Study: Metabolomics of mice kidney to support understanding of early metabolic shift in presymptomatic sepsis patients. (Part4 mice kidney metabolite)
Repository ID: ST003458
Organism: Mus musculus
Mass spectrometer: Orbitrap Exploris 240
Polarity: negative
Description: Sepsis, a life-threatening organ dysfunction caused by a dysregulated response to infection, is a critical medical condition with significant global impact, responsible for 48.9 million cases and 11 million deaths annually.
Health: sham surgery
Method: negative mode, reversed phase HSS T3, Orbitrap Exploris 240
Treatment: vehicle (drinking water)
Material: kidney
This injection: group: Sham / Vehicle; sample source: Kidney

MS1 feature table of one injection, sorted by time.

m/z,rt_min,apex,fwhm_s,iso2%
229.144,7.86,1.4e5,3,-
328.904,7.86,8.9e4,76,-
355.158,7.86,6.2e4,28,-
133.907,7.87,8.2e4,7,-
315.229,7.87,6.5e4,3,-
148.919,7.88,6.7e4,73,-
129.976,7.89,8.8e4,38,-
315.182,7.90,1.3e5,3,-
420.250,7.91,2.6e5,3,-
437.240,7.91,1.1e5,3,-
374.245,7.91,8.9e4,3,-
459.981,7.91,6.5e4,3,-
115.921,7.95,3.6e5,28,-
119.908,7.95,3.5e5,17,-
438.098,7.97,2.3e5,3,-
428.070,7.97,2.0e5,3,-
407.169,7.97,1.5e5,3,-
223.134,7.97,9.4e4,3,-
418.041,7.97,8.5e4,3,-
133.907,7.98,1.0e5,7,-
239.067,7.98,9.6e4,4,-
435.206,7.99,9.4e4,5,-
472.834,8.00,3.3e5,76,-
239.129,8.02,3.2e5,3,-
195.139,8.02,1.1e5,3,-
227.129,8.02,6.6e4,3,-
331.249,8.03,2.5e5,3,-
473.996,8.03,1.0e5,7,-
340.854,8.03,8.7e4,77,-
429.988,8.04,2.3e5,3,-
419.959,8.04,1.4e5,3,-
404.846,8.04,9.7e4,72,-
194.082,8.04,8.3e4,5,-
373.953,8.04,6.7e4,4,-
243.160,8.06,1.6e5,3,-
692.140,8.06,8.9e4,3,-
682.150,8.09,2.9e5,3,-
658.173,8.09,1.8e5,3,-
646.189,8.09,1.7e5,3,-
750.137,8.09,1.6e5,3,-
435.206,8.09,1.3e5,3,-
746.114,8.09,1.2e5,3,-
728.156,8.09,1.2e5,3,-
73.353,8.09,1.1e5,3,-
219.951,8.09,9.8e4,47,-
421.227,8.09,9.6e4,35,-
760.093,8.09,9.4e4,3,-
805.090,8.09,8.2e4,3,-
814.101,8.09,6.0e4,3,-
601.323,8.10,1.2e5,3,-
270.208,8.10,6.6e4,3,-
446.161,8.10,6.1e4,39,-
390.044,8.11,2.5e5,3,-
380.015,8.11,1.9e5,3,-
344.038,8.11,1.3e5,3,-
334.010,8.11,9.2e4,3,-
227.165,8.12,1.5e5,3,-
346.054,8.12,1.1e5,3,-
336.026,8.12,6.2e4,3,-
411.306,8.13,1.5e5,3,-
457.312,8.13,1.1e5,3,-
316.948,8.16,1.2e5,76,-
201.867,8.18,1.0e5,40,-
474.834,8.20,1.2e5,76,-
792.690,8.20,9.1e4,66,-
462.878,8.20,8.6e4,38,-
456.861,8.22,1.2e5,69,-
194.082,8.23,3.1e5,3,-
542.822,8.23,7.8e4,72,-
530.867,8.24,6.3e4,14,-
310.931,8.25,1.1e5,41,-
439.888,8.25,6.4e4,65,-
394.890,8.26,3.6e5,76,-
326.903,8.26,3.2e5,78,-
384.935,8.26,6.5e4,63,-
258.916,8.27,2.8e5,77,-
470.979,8.27,2.3e5,3,-
444.022,8.27,7.7e4,3,-
185.845,8.27,7.3e4,37,-
446.906,8.27,6.2e4,49,-
384.861,8.27,6.1e4,59,-
456.006,8.28,1.5e5,3,-
525.988,8.28,1.2e5,3,-
245.887,8.28,6.5e4,55,-
194.924,8.30,7.2e4,71,-
248.887,8.30,7.1e4,71,-
440.887,8.30,6.6e4,41,-
406.846,8.30,6.2e4,74,-
524.849,8.32,1.0e5,41,-
488.828,8.32,8.8e4,67,-
608.809,8.32,8.3e4,71,-
316.875,8.34,6.0e4,40,-
223.902,8.35,1.0e5,35,-
397.138,8.35,7.5e4,53,-
237.873,8.35,6.1e4,34,-
320.886,8.36,2.3e5,67,-
243.890,8.36,1.5e5,61,-
183.848,8.36,1.2e5,40,-
378.918,8.36,1.1e5,41,-
207.919,8.36,1.0e5,56,-
226.966,8.36,8.1e4,70,-
197.890,8.36,7.8e4,28,-
91.912,8.37,1.5e5,52,-
592.836,8.39,7.2e4,37,-
328.828,8.39,6.4e4,62,-
337.862,8.39,6.3e4,66,-
192.993,8.41,2.9e5,59,-
482.790,8.41,7.1e4,56,-
343.260,8.42,2.9e5,3,-
328.213,8.44,1.8e5,3,-
286.051,8.44,1.3e5,3,-
213.873,8.45,8.9e4,41,-
219.952,8.46,1.1e5,18,-
216.864,8.46,9.6e4,40,-
371.901,8.46,9.3e4,69,-
146.931,8.46,6.3e4,43,-
136.902,8.46,6.2e4,47,-
129.976,8.47,1.0e5,37,-
534.804,8.47,9.3e4,51,-
223.902,8.47,9.1e4,4,-
533.774,8.47,8.7e4,61,-
299.234,8.47,6.7e4,3,-
239.067,8.48,3.7e5,3,-
169.925,8.48,2.3e5,55,-
219.863,8.48,1.4e5,48,-
240.872,8.48,1.1e5,41,-
123.878,8.48,1.0e5,48,-
203.886,8.49,2.7e5,51,-
163.847,8.49,1.3e5,40,-
443.831,8.49,1.1e5,66,-
234.924,8.50,4.0e5,55,-
180.900,8.50,3.0e5,67,-
238.875,8.50,2.9e5,41,-
333.135,8.50,1.9e5,3,-
143.935,8.50,1.7e5,62,-
159.897,8.50,1.3e5,41,-
223.902,8.50,1.1e5,18,-
350.125,8.50,1.1e5,3,-
401.123,8.50,8.7e4,3,-
387.286,8.50,7.2e4,3,-
160.842,8.51,1.1e5,56,-
517.968,8.51,1.1e5,3,-
165.894,8.51,7.0e4,50,-
200.859,8.53,3.8e5,3,-
115.921,8.53,3.4e5,14,-
99.926,8.53,3.2e5,63,-
186.904,8.53,2.8e5,41,-
212.911,8.53,2.3e5,40,-
121.905,8.53,1.6e5,57,-
312.836,8.53,1.3e5,24,-
83.931,8.53,1.3e5,60,-
230.843,8.53,1.3e5,38,-
259.872,8.53,9.8e4,17,-
201.859,8.53,8.7e4,3,-
142.929,8.53,7.4e4,64,-
86.947,8.53,6.8e4,57,-
229.862,8.53,6.7e4,24,-
289.934,8.54,2.4e5,56,-
293.885,8.54,1.0e5,41,-
656.715,8.54,8.7e4,37,-
207.837,8.55,3.2e5,40,-
279.905,8.55,2.0e5,41,-
252.916,8.55,1.8e5,51,-
303.913,8.55,1.6e5,50,-
365.140,8.55,1.6e5,7,-
238.937,8.55,1.3e5,49,-
242.887,8.55,8.6e4,46,-
494.790,8.55,7.9e4,66,-
433.128,8.55,7.3e4,7,-
307.856,8.56,1.7e5,66,-
253.919,8.56,1.5e5,63,-
129.867,8.56,1.3e5,50,-
511.792,8.56,6.5e4,35,-
724.703,8.56,6.0e4,32,-
233.861,8.57,7.5e4,51,-
271.929,8.57,6.9e4,57,-
133.907,8.58,1.4e5,47,-
601.762,8.58,6.9e4,41,-
209.923,8.58,6.5e4,23,-
150.877,8.59,1.4e5,40,-
525.808,8.59,6.5e4,15,-
236.929,8.60,1.2e5,57,-
618.763,8.60,1.0e5,71,-
122.894,8.60,8.8e4,53,-
222.950,8.60,7.8e4,34,-
602.792,8.60,7.0e4,41,-
131.952,8.61,1.1e5,53,-
182.897,8.61,9.5e4,56,-
149.887,8.61,8.4e4,51,-
349.836,8.61,7.0e4,45,-
224.896,8.62,4.7e5,41,-
201.889,8.62,3.7e5,51,-
158.908,8.62,1.9e5,51,-
281.903,8.62,7.3e4,41,-
125.899,8.62,6.9e4,50,-
123.902,8.64,2.0e5,57,-
396.891,8.64,9.4e4,72,-
162.839,8.65,9.0e4,54,-
193.857,8.65,7.6e4,38,-
239.903,8.65,6.6e4,59,-
180.973,8.66,3.3e5,70,-
540.821,8.66,1.5e5,76,-
620.763,8.66,7.5e4,44,-
226.900,8.66,6.7e4,48,-
484.789,8.66,6.6e4,71,-
176.909,8.66,6.4e4,42,-
228.846,8.67,1.8e5,40,-
191.860,8.67,6.9e4,27,-
148.879,8.68,3.6e5,41,-
205.840,8.68,3.0e5,41,-
183.856,8.68,1.9e5,40,-
226.892,8.68,1.7e5,40,-
241.914,8.68,1.6e5,41,-
214.867,8.68,1.4e5,40,-
127.942,8.68,8.8e4,63,-
198.932,8.68,6.7e4,71,-
143.914,8.68,6.1e4,41,-
85.947,8.69,5.4e5,68,-
142.914,8.69,4.9e5,41,-
157.900,8.69,2.9e5,41,-
313.238,8.69,2.4e5,3,-
163.897,8.69,2.0e5,53,-
147.947,8.69,1.0e5,65,-
458.161,8.69,9.9e4,3,-
199.851,8.69,9.5e4,13,-
247.902,8.69,7.5e4,40,-
176.875,8.69,6.8e4,7,-
448.132,8.69,6.3e4,3,-
161.850,8.70,1.4e5,39,-
180.906,8.70,8.0e4,40,-
283.856,8.70,6.0e4,15,-
213.915,8.71,3.7e5,57,-
248.904,8.71,2.8e5,55,-
388.874,8.71,1.2e5,65,-
114.918,8.71,1.1e5,51,-
229.874,8.71,7.8e4,50,-
310.857,8.71,6.3e4,13,-
476.776,8.72,1.1e5,76,-
184.856,8.72,8.2e4,40,-
521.774,8.73,1.1e5,65,-
209.834,8.73,1.1e5,39,-
172.868,8.73,7.5e4,51,-
219.951,8.73,7.2e4,4,-
335.862,8.75,1.0e5,66,-
228.908,8.75,7.1e4,40,-
101.941,8.77,4.3e5,67,-
388.155,8.78,1.6e5,3,-
761.198,8.79,1.1e5,5,-
549.201,8.79,1.1e5,5,-
683.256,8.79,9.9e4,6,-
152.978,8.79,8.7e4,7,-
300.920,8.79,8.6e4,9,-
616.271,8.79,7.4e4,5,-
793.135,8.79,7.1e4,5,-
579.218,8.80,2.8e5,5,-
693.211,8.80,2.6e5,5,-
609.251,8.80,2.3e5,5,-
559.176,8.80,2.3e5,6,42
229.937,8.80,1.1e5,7,-
136.863,8.80,9.5e4,5,-
509.236,8.80,9.3e4,3,-
633.226,8.80,8.7e4,5,-
91.004,8.80,8.7e4,5,-
141.936,8.80,7.2e4,6,-
687.195,8.80,6.6e4,5,-
755.180,8.80,6.4e4,5,-
203.074,8.80,6.0e4,14,-
923.544,8.81,4.7e5,3,46
410.299,8.81,4.3e5,3,-
913.586,8.81,3.2e5,3,-
496.284,8.81,2.7e5,3,-
565.239,8.81,2.6e5,5,-
132.868,8.81,2.6e5,5,-
553.211,8.81,2.4e5,5,-
598.239,8.81,2.4e5,3,-
523.289,8.81,2.2e5,3,-
737.497,8.81,2.1e5,3,-
906.541,8.81,2.0e5,3,-
91.626,8.81,1.9e5,3,-
469.264,8.81,1.9e5,4,-
822.612,8.81,1.9e5,3,-
265.148,8.81,1.8e5,5,-
725.148,8.81,1.5e5,5,-
110.976,8.81,1.5e5,4,-
620.222,8.81,1.5e5,4,-
131.944,8.81,1.5e5,3,-
203.087,8.81,1.4e5,4,-
948.482,8.81,1.3e5,3,-
501.202,8.81,1.3e5,3,-
572.147,8.81,1.3e5,4,-
574.144,8.81,1.2e5,3,-
944.518,8.81,1.2e5,3,-
709.467,8.81,1.2e5,3,-
495.267,8.81,1.1e5,3,-
376.891,8.81,1.1e5,7,-
935.512,8.81,1.1e5,3,-
703.166,8.81,1.0e5,4,-
615.193,8.81,9.0e4,4,-
557.197,8.81,8.8e4,3,-
677.238,8.81,8.5e4,5,-
185.947,8.81,8.5e4,6,-
569.306,8.81,8.1e4,3,-
705.167,8.81,7.6e4,4,-
551.197,8.81,6.1e4,3,-
147.939,8.81,6.0e4,7,-
541.263,8.82,4.4e5,4,-
559.237,8.82,4.3e5,5,30
456.304,8.82,4.2e5,3,-
494.228,8.82,3.8e5,3,-
421.226,8.82,3.3e5,4,-
530.205,8.82,2.9e5,3,41
657.161,8.82,2.8e5,5,42
624.215,8.82,2.7e5,5,-
403.953,8.82,2.0e5,6,-
188.942,8.82,1.9e5,6,-
527.275,8.82,1.8e5,5,-
134.865,8.82,1.6e5,5,-
751.513,8.82,1.2e5,3,-
390.906,8.82,1.2e5,8,-
945.522,8.82,1.2e5,3,-
555.240,8.82,1.2e5,3,-
197.963,8.82,1.1e5,14,-
669.161,8.82,1.1e5,5,-
647.206,8.82,9.9e4,5,-
175.942,8.82,8.3e4,5,-
231.924,8.82,7.4e4,4,-
92.920,8.82,6.8e4,7,-
615.268,8.83,2.5e5,5,-
455.188,8.83,2.0e5,3,-
445.149,8.83,1.4e5,3,-
692.203,8.83,1.2e5,5,-
393.250,8.83,1.1e5,4,-
715.199,8.83,1.0e5,5,-
217.952,8.83,8.5e4,7,-
695.211,8.83,7.5e4,5,-
548.195,8.84,2.6e5,6,-
569.206,8.84,1.8e5,7,-
255.929,8.84,1.6e5,9,-
394.152,8.84,1.5e5,3,-
377.162,8.84,1.0e5,3,-
297.925,8.84,6.1e4,4,-
115.921,8.86,3.1e5,21,-
446.161,8.86,1.2e5,3,-
300.067,8.86,1.0e5,2,-
436.132,8.87,1.2e5,3,-
133.907,8.87,1.1e5,3,-
223.901,8.91,9.7e4,9,-
462.878,8.92,6.7e4,14,-
163.847,8.93,1.5e5,13,-
379.156,8.94,3.1e5,6,-
544.998,8.94,1.8e5,3,-
511.963,8.94,1.2e5,3,-
447.144,8.94,1.2e5,6,-
396.146,8.94,1.0e5,6,-
530.024,8.94,1.0e5,3,-
600.007,8.94,8.5e4,3,-
513.959,8.94,8.2e4,3,-
457.099,8.94,8.1e4,5,-
515.132,8.94,7.6e4,5,-
229.874,8.96,9.0e4,20,-
525.086,8.96,7.9e4,5,-
193.857,8.97,6.7e4,18,-
247.902,8.98,8.3e4,19,-
281.902,8.99,7.3e4,22,-
216.864,9.00,1.0e5,16,-
223.901,9.01,8.9e4,17,-
269.877,9.01,6.2e4,23,-
408.101,9.05,1.7e5,4,-
421.188,9.05,8.4e4,3,-
400.069,9.05,6.7e4,3,-
431.107,9.05,6.0e4,3,-
418.129,9.06,1.3e5,3,-
398.072,9.06,1.0e5,4,-
472.109,9.09,5.4e5,4,59
393.249,9.09,4.5e5,5,-
495.115,9.09,2.6e5,4,39
514.148,9.09,1.8e5,3,-
482.138,9.09,1.1e5,5,-
383.221,9.09,6.6e4,4,-
508.086,9.09,6.1e4,3,-
444.166,9.09,6.0e4,4,-
459.139,9.10,2.3e5,4,-
550.125,9.10,8.8e4,5,-
510.083,9.10,5.9e4,4,-
119.908,9.11,4.5e5,30,-
116.929,9.11,3.5e5,32,-
443.332,9.14,2.9e5,3,-
532.220,9.14,1.5e5,3,-
542.249,9.14,1.5e5,3,-
489.214,9.16,1.8e5,3,-
557.201,9.16,1.4e5,4,-
506.204,9.16,9.4e4,3,-
102.949,9.23,2.9e5,128,-
271.228,9.23,6.1e4,8,-
373.204,9.26,1.4e5,4,-
418.130,9.26,1.2e5,4,-
520.162,9.26,9.9e4,5,-
709.991,9.26,9.5e4,4,-
510.132,9.26,8.0e4,6,-
398.072,9.27,4.3e5,4,61
